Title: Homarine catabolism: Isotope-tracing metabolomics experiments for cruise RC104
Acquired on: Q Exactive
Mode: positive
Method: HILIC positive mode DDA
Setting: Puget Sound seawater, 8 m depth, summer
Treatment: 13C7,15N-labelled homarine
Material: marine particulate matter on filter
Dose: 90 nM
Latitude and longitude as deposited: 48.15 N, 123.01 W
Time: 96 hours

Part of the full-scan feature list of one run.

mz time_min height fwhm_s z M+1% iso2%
546.7930 24.18 8.5e4 33 - - -
418.8469 24.18 8.5e4 30 - - -
101.0713 24.20 1.9e5 8 - - -
359.8802 24.20 1.8e5 43 - - -
88.0762 24.20 1.3e5 566 - - -
372.8929 24.20 8.6e4 45 - - -
74.0607 24.21 9.4e5 7 - - -
588.8706 24.21 8.6e4 25 - - -
402.8696 24.22 1.7e5 58 - - -
528.8499 24.22 8.3e4 15 - - -
104.0086 24.24 1.4e5 32 - - -
128.9260 24.24 1.3e5 35 - - -
352.8752 24.24 9.2e4 34 - - -
396.8652 24.25 1.1e5 11 - - -
442.8619 24.25 8.2e4 43 - - -
301.9881 24.28 2.5e5 6 - - -
128.9802 24.30 1.5e5 18 - - -
477.8397 24.30 1.1e5 24 - - -
128.8759 24.30 8.8e4 5 - - -
612.8373 24.31 1.8e5 14 - - -
119.0816 24.33 2.3e5 5 - - -
128.9701 24.34 9.6e4 30 - - -
128.9803 24.36 1.7e5 13 - - -
128.9763 24.36 8.2e4 24 - - -
202.9213 24.39 6.3e5 11 - - -
94.5469 24.40 1.4e5 6 - - -
645.8078 24.40 9.5e4 12 - - -
128.5754 24.42 3.4e5 17 - - -
129.3332 24.42 3.2e5 14 - - -
101.0712 24.42 2.3e5 4 - - -
126.1026 24.42 1.3e5 21 - - -
95.0495 24.43 8.9e5 27 - - -
102.9745 24.45 8.7e4 11 - - -
301.9871 24.46 3.8e5 7 - - -
128.9345 24.46 8.2e4 28 - - -
95.0495 24.49 8.7e5 6 - - -
652.8560 24.49 8.9e4 12 - - -
301.9840 24.52 2.3e5 7 - - -
94.5470 24.52 1.3e5 11 - - -
202.9213 24.57 5.0e5 4 - - -
550.8371 24.57 1.1e5 12 - - -
128.8766 24.57 9.3e4 15 - - -
95.0495 24.58 8.6e5 8 1 9 -
885.2947 24.58 1.3e5 26 - - -
532.8134 24.59 8.4e4 8 - - -
128.9804 24.61 1.7e5 12 - - -
667.7917 24.61 9.1e4 9 - - -
97.0764 24.63 8.5e4 31 - - -
128.5755 24.65 3.8e5 14 - - -
129.3333 24.65 3.5e5 10 - - -
301.9870 24.65 2.6e5 5 - - -
128.9263 24.68 1.7e5 17 - - -
128.9305 24.68 9.7e4 27 - - -
128.9358 24.68 9.2e4 24 - - -
202.9213 24.69 4.5e5 6 - - -
215.0888 24.71 1.1e5 18 - - -
572.8058 24.71 9.6e4 30 - - -
103.0869 24.74 3.3e5 3 - - -
119.0816 24.74 2.8e5 7 - - -
128.9803 24.74 1.8e5 12 - - -
728.8216 24.75 9.5e4 21 - - -
582.3387 24.76 9.0e4 7 - - -
252.8895 24.78 8.8e4 8 - - -
216.0962 24.78 8.7e4 6 - - -
128.9271 24.79 1.6e5 6 - - -
202.9213 24.82 4.4e5 13 - - -
301.9855 24.82 3.5e5 6 - - -
855.7655 24.82 1.2e5 8 - - -
687.8013 24.84 1.6e5 8 - - -
545.8604 24.84 1.2e5 15 - - -
532.8127 24.84 8.9e4 6 - - -
165.0676 24.88 8.5e4 10 - - -
477.8465 24.89 8.5e4 16 - - -
735.8057 24.91 1.2e5 12 - - -
739.3119 24.92 8.9e4 8 - - -
